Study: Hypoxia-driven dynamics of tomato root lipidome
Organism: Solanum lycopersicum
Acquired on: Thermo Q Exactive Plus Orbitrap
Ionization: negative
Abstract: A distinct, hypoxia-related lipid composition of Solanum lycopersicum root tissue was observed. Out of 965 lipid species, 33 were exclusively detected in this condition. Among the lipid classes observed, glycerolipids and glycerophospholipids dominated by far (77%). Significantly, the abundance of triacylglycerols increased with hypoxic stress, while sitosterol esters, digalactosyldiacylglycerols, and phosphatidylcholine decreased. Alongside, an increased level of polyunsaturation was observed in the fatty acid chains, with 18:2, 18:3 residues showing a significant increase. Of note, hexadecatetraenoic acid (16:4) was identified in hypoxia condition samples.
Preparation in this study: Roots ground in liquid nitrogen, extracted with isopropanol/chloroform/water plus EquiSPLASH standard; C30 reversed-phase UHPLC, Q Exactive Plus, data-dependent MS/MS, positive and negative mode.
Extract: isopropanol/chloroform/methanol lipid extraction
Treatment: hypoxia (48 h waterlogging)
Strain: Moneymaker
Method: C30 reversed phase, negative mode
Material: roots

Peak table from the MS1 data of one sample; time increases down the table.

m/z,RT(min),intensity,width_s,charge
193.9306,3.84,6.9e4,9,-
115.9153,3.90,7.2e4,12,-
113.9249,3.95,5.1e5,13,-
131.9144,3.95,4.4e5,26,-
100.9245,3.95,4.1e5,3,-
117.9349,3.96,4.6e5,3,-
134.8936,3.96,3.3e5,2,-
101.9400,3.97,2.9e5,24,-
113.9875,3.97,2.2e5,4,-
112.9801,3.97,7.1e4,15,-
100.9245,3.99,3.8e5,4,-
737.3967,4.02,1.2e5,13,-
117.9349,4.03,4.1e5,3,-
115.9152,4.03,7.8e4,18,-
117.9177,4.03,3.0e5,12,-
144.9167,4.03,7.5e4,7,-
113.0228,4.06,1.2e5,5,-
115.9593,4.06,7.2e4,4,-
327.1269,4.08,7.4e4,10,-
193.9306,4.08,7.1e4,9,-
372.1246,4.10,2.1e5,12,-
144.9163,4.11,8.4e4,12,-
113.0237,4.11,7.4e4,4,-
100.9245,4.14,4.1e5,8,-
144.8659,4.14,8.0e4,8,-
115.8791,4.14,7.1e4,9,-
148.9379,4.14,8.9e4,28,-
115.9154,4.14,7.3e4,12,-
112.9804,4.14,6.9e4,9,-
117.9177,4.18,2.9e5,10,-
146.9375,4.18,7.3e4,17,-
117.9349,4.20,4.4e5,2,-
113.0230,4.20,8.7e4,4,-
144.9789,4.20,7.4e4,4,-
115.9597,4.20,7.4e4,6,-
197.8072,4.21,7.1e4,4,-
100.9245,4.22,3.9e5,3,-
131.9143,4.25,4.3e5,4,-
117.9177,4.25,3.2e5,5,-
542.9338,4.26,8.9e4,29,-
200.8507,4.28,8.3e4,175,-
117.9349,4.29,4.7e5,9,-
658.9086,4.30,7.9e4,25,-
112.9883,4.30,7.4e4,17,-
544.9309,4.31,9.8e4,27,1
113.0231,4.31,9.2e4,12,-
568.3619,4.31,8.1e4,11,-
144.9792,4.31,7.6e4,6,-
115.9601,4.31,7.3e4,6,-
131.9143,4.32,4.1e5,10,-
117.9177,4.32,3.2e5,8,-
213.9102,4.32,9.4e4,98,1
115.9152,4.32,7.5e4,14,-
144.9165,4.33,8.3e4,24,-
100.9245,4.35,4.1e5,8,-
144.9792,4.35,7.2e4,4,-
115.9154,4.35,6.8e4,6,-
193.9304,4.37,7.6e4,16,-
148.9378,4.38,8.3e4,10,-
160.9344,4.39,8.2e4,227,-
142.9278,4.40,6.3e5,7,-
115.9154,4.40,7.1e4,7,-
117.9349,4.41,4.7e5,5,-
144.9779,4.41,7.5e4,7,-
115.9592,4.41,7.3e4,7,-
112.9882,4.41,7.1e4,11,-
119.9306,4.41,6.8e4,50,-
101.9399,4.43,2.6e5,3,-
304.8984,4.45,1.2e5,162,-
398.1401,4.45,8.3e4,13,1
146.9375,4.48,7.1e4,39,-
142.9280,4.49,5.9e5,4,-
117.9349,4.49,5.0e5,5,-
113.9248,4.50,5.5e5,19,-
133.9223,4.50,4.4e5,178,-
100.9245,4.50,3.9e5,5,-
144.9167,4.50,1.1e5,16,-
144.8653,4.50,8.2e4,19,-
115.8786,4.50,8.1e4,23,-
117.9177,4.51,3.2e5,5,-
115.9152,4.51,9.9e4,15,-
480.3094,4.51,9.8e4,11,1
134.9204,4.51,9.6e4,3,-
112.9800,4.51,7.8e4,7,-
134.8935,4.55,2.8e5,2,-
144.8655,4.55,7.1e4,10,-
117.9349,4.58,5.1e5,8,-
100.9245,4.58,4.5e5,13,-
131.9143,4.58,4.2e5,8,-
101.9400,4.58,3.1e5,59,-
113.0231,4.58,1.1e5,4,-
144.9165,4.58,8.5e4,19,-
148.9378,4.58,7.9e4,13,-
144.9793,4.58,7.8e4,7,-
144.9169,4.58,7.7e4,16,-
117.9177,4.60,3.3e5,7,-
112.9465,4.60,6.9e4,6,-
113.0222,4.61,7.5e4,6,-
130.9277,4.62,1.9e5,33,-
134.9205,4.62,1.1e5,8,-
